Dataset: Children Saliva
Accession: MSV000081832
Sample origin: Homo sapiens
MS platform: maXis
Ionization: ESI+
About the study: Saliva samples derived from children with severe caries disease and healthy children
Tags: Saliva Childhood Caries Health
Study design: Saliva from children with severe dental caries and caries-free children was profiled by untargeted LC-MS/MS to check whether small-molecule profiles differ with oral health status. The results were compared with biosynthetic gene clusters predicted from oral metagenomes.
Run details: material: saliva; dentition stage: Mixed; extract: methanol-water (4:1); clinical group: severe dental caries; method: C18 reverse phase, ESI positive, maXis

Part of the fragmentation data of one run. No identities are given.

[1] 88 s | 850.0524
299.930 8
308.958 11
317.941 9
386.763 7
431.947 4
504.957 9
546.016 6
563.974 10
658.927 9
675.958 13
676.323 4
686.872 8
706.572 5
708.831 7
787.997 7
789.862 15
791.930 9
807.277 5
808.013 100
808.154 4
809.009 28
809.119 10
842.560 4
850.047 53

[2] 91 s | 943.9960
492.890 7
728.583 9
794.501 7
811.900 11
893.603 14
922.025 4
924.951 6
936.928 7
941.259 7
943.994 100

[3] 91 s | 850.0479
227.900 7
256.964 9
359.948 11
399.996 6
411.940 9
431.963 7
440.006 11
543.946 4
543.979 7
622.013 5
675.990 7
676.980 4
680.147 4
736.879 5
741.644 8
806.423 6
807.895 7
808.002 100
808.103 8
808.924 4
809.002 36
810.012 8
850.051 46

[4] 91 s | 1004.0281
83.023 11
89.116 7
428.100 5
475.894 6
644.034 6
708.988 4
790.663 5
857.684 3
943.900 4
943.987 100
944.102 7
944.981 11
946.000 4
957.987 7

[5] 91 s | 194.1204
152.958 15
154.969 3
194.118 100

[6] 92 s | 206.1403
76.078 8
124.035 5
131.986 8
145.924 7
146.931 6
159.072 4
165.160 8
174.969 8
177.955 7
186.956 26
187.065 8
188.122 7
192.000 6
206.142 100

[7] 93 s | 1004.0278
228.129 12
343.299 8
546.630 10
570.901 9
591.629 8
685.951 5
789.181 6
942.446 12
943.997 100
944.997 16
960.804 8

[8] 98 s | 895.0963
212.907 17
290.928 15
359.944 12
448.730 13
471.952 22
472.653 14
593.731 15
611.379 17
615.500 9
695.988 19
696.990 6
789.445 12
808.005 100
809.003 21
809.050 13
850.043 33
850.122 15
850.214 9
851.079 19

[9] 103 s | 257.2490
89.058 19
101.061 27
103.081 29
187.004 20
189.160 32
192.962 26
215.003 19
234.982 23
235.043 31
250.943 27
257.245 100

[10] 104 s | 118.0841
117.960 17
117.976 19
118.084 100
118.116 16

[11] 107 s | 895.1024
318.233 19
359.946 20
408.986 8
518.017 11
541.007 12
561.347 10
563.965 10
588.777 13
622.033 22
642.223 4
665.987 12
675.981 9
695.982 5
698.841 11
769.790 12
785.896 17
807.993 100
808.948 6
809.012 6
816.761 20
850.051 60
850.206 3
851.050 7
851.097 9

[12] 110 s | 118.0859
94.013 30
98.962 11
118.086 100

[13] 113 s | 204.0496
76.074 2
104.060 6
114.974 10
117.937 7
128.948 1
136.944 5
139.966 4
145.934 6
170.073 3
174.110 5
184.972 2
185.105 1
187.024 28
187.049 6
204.051 100

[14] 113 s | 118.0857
118.086 100
118.127 11

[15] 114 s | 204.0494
104.062 4
125.000 10
145.934 9
162.999 13
174.110 27
176.009 7
181.949 7
186.958 17
187.024 55
187.099 8
188.023 10
204.049 100

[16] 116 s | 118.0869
77.009 18
118.087 100

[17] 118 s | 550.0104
113.958 8
115.961 45
133.968 15
166.024 10
175.022 8
186.956 8
229.931 17
234.920 14
278.842 8
294.027 9
296.966 11
320.920 12
329.970 8
346.925 8
410.766 7
433.935 8
436.720 12
464.546 9
473.971 10
478.438 9
499.794 12
523.343 8
526.488 12
526.995 100
527.488 34
531.494 10
538.992 11
550.018 11

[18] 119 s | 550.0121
113.962 6
115.961 36
133.970 11
184.949 6
194.991 6
227.921 11
247.938 11
254.015 8
320.924 8
344.811 9
373.035 5
439.143 5
440.740 9
441.155 7
483.846 9
508.852 5
509.126 9
510.616 9
525.995 8
526.505 11
526.990 100
527.487 20
528.342 6
528.510 7
531.492 10
536.011 11
538.497 17
543.965 5

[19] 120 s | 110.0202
77.998 34
82.943 5
87.004 7
90.008 14
96.009 18
99.013 59
110.020 100

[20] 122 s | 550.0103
115.958 56
118.962 8
133.969 11
220.964 11
250.910 10
259.949 14
295.135 10
301.960 13
330.798 12
339.021 9
341.930 8
398.010 10
470.985 18
482.490 15
483.782 10
506.870 10
508.780 10
508.983 26
519.502 10
526.988 100
527.491 33
527.990 23
533.029 16
535.009 14
538.492 18
539.000 10
539.500 9
541.026 14

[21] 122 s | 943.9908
215.996 10
309.057 5
492.730 7
506.848 7
624.810 4
840.561 5
886.684 8
922.493 8
943.991 100

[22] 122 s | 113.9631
91.008 5
100.941 13
113.962 100

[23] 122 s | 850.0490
318.958 7
319.939 7
324.927 8
411.949 6
431.935 7
447.777 16
451.940 8
471.956 10
487.909 8
566.684 11
583.958 4
655.945 11
656.987 10
675.974 24
678.874 6
697.993 5
721.435 7
724.922 8
754.923 9
760.954 9
807.992 100
808.315 5
809.005 26
809.994 15
813.734 8
814.357 8
850.052 23

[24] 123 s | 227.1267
85.100 25
99.967 13
105.934 15
141.960 21
145.930 46
151.071 42
155.109 28
163.932 18
167.972 15
179.978 14
181.950 16
186.957 100
195.094 17
197.114 11
200.930 16
202.974 11
204.973 43
209.078 14
209.960 8
212.184 12

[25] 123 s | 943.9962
143.056 20
330.852 10
447.683 8
598.747 4
622.026 7
712.670 9
712.994 4
721.701 8
726.682 7
742.665 4
756.713 9
914.447 12
928.767 2
943.995 100

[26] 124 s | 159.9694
89.941 11
90.973 8
97.968 68
113.965 41
114.091 13
118.980 12
131.974 10
141.958 100
141.989 12
142.951 10
143.121 9
154.996 13
159.968 70

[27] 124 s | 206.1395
76.078 17
102.060 12
114.973 18
128.955 16
145.926 16
179.996 18
186.986 24
188.024 23
188.128 9
189.000 14
206.143 100

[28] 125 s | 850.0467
123.977 7
243.935 5
320.910 7
328.964 9
339.901 5
389.234 8
390.215 6
431.954 6
451.953 8
513.851 8
552.017 8
552.332 9
563.964 5
572.448 4
583.981 5
593.343 7
622.031 8
655.964 5
675.984 13
693.992 4
696.993 7
722.845 11
789.989 4
808.002 100
809.007 9
810.005 4
847.741 6
850.047 31

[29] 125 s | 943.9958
248.094 9
344.978 12
560.601 12
617.063 15
691.156 8
708.641 13
728.759 7
822.485 9
854.213 9
943.991 100

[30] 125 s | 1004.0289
372.707 8
380.919 17
403.112 10
489.804 13
533.743 13
549.513 15
549.954 6
552.859 6
644.574 5
689.820 6
737.941 9
750.873 17
785.151 11
866.923 7
930.911 6
943.992 100
944.053 31
945.004 46
959.822 5
978.257 11

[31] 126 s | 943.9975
584.061 11
628.706 3
639.889 3
668.172 4
704.875 5
735.936 9
788.657 3
825.623 3
848.435 15
878.842 8
882.862 4
931.298 4
943.984 100

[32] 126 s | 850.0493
250.924 6
292.916 7
299.941 9
300.932 9
320.915 7
328.964 11
336.937 10
348.968 16
391.656 6
472.960 11
561.984 10
563.954 11
564.958 6
578.097 10
591.953 9
596.189 8
635.964 5
642.000 5
653.082 9
675.979 10
683.055 9
743.459 8
767.007 6
808.009 100
808.942 6
808.993 16
848.323 6
850.051 32

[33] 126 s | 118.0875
85.945 11
113.962 13
118.085 100

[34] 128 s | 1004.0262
166.006 11
322.238 7
331.291 15
359.157 7
411.929 9
645.740 9
697.202 12
794.002 8
907.492 3
921.991 11
943.999 100
945.000 7
946.992 7
948.541 8

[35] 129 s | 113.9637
102.005 23
113.965 100

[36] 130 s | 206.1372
87.045 100
128.956 65
145.931 77
147.994 96
163.937 76
170.115 53
179.007 76
186.926 60
187.958 87
188.129 73
189.155 65

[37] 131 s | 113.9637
90.949 15
113.962 100

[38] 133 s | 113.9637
98.512 14
113.964 100

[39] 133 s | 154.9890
113.938 20
113.963 100
118.939 21
136.087 21
139.006 4

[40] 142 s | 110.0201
77.998 11
81.925 5
82.996 16
87.003 72
89.006 15
89.886 4
90.006 13
91.900 8
97.027 15
98.013 13
99.012 30
99.041 5
99.907 7
100.004 3
110.019 100

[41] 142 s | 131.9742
88.013 27
90.020 24
99.014 7
101.010 35
113.057 49
113.964 100
131.975 47

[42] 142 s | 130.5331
89.940 19
111.985 21
113.963 100

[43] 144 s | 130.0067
88.981 29
97.006 26
99.012 33
110.017 19
111.976 26
119.014 100
130.007 43

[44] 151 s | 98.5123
77.996 39
87.004 100
87.106 9
96.009 39
97.008 48

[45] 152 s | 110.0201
77.999 9
86.006 10
87.004 35
90.009 22
90.948 8
91.061 1
94.132 12
96.011 11
98.013 8
99.007 15
110.019 100

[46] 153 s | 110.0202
87.005 41
90.007 14
90.875 3
96.011 16
99.012 68
102.904 8
110.020 100

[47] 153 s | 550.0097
113.964 16
115.960 31
133.979 26
151.977 16
166.941 17
225.932 13
282.893 17
306.999 14
320.941 10
361.930 16
369.962 17
371.951 12
436.999 16
445.723 14
489.913 14
490.483 17
507.884 17
508.112 15
515.484 19
518.478 17
526.497 13
526.988 100
527.498 33
529.490 11
530.503 14
538.451 13
538.500 47
550.013 40

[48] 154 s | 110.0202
77.998 52
82.996 19
86.008 12
87.005 34
90.007 17
90.903 8
96.011 18
99.012 62
99.082 3
99.966 3
107.948 8
108.020 7
110.019 100

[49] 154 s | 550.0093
115.958 33
133.976 23
206.012 13
220.864 12
221.954 15
222.964 15
229.922 10
239.992 14
296.198 11
321.928 12
361.949 11
391.924 13
431.964 14
464.750 12
464.951 14
494.863 23
497.998 17
508.867 13
514.054 14
517.994 11
526.934 17
526.988 100
527.488 41
527.973 11
528.992 15
529.984 14
538.495 56
538.995 12

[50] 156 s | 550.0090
95.012 11
115.959 42
133.970 13
186.949 13
225.977 14
229.920 15
236.967 13
245.938 12
247.930 13
248.910 15
252.840 12
258.969 12
268.921 12
279.852 13
298.970 12
333.897 17
371.837 13
423.099 11
433.947 11
498.770 11
508.972 20
515.589 11
517.000 15
525.996 13
526.993 100
527.503 30
532.513 17
538.495 23

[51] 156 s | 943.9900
242.936 5
258.037 11
319.030 4
369.859 12
465.702 10
495.513 2
526.784 9
538.727 7
573.208 5
602.051 10
632.647 9
700.817 12
718.880 8
731.937 11
820.727 3
821.511 11
832.563 12
838.707 6
881.998 7
944.000 100
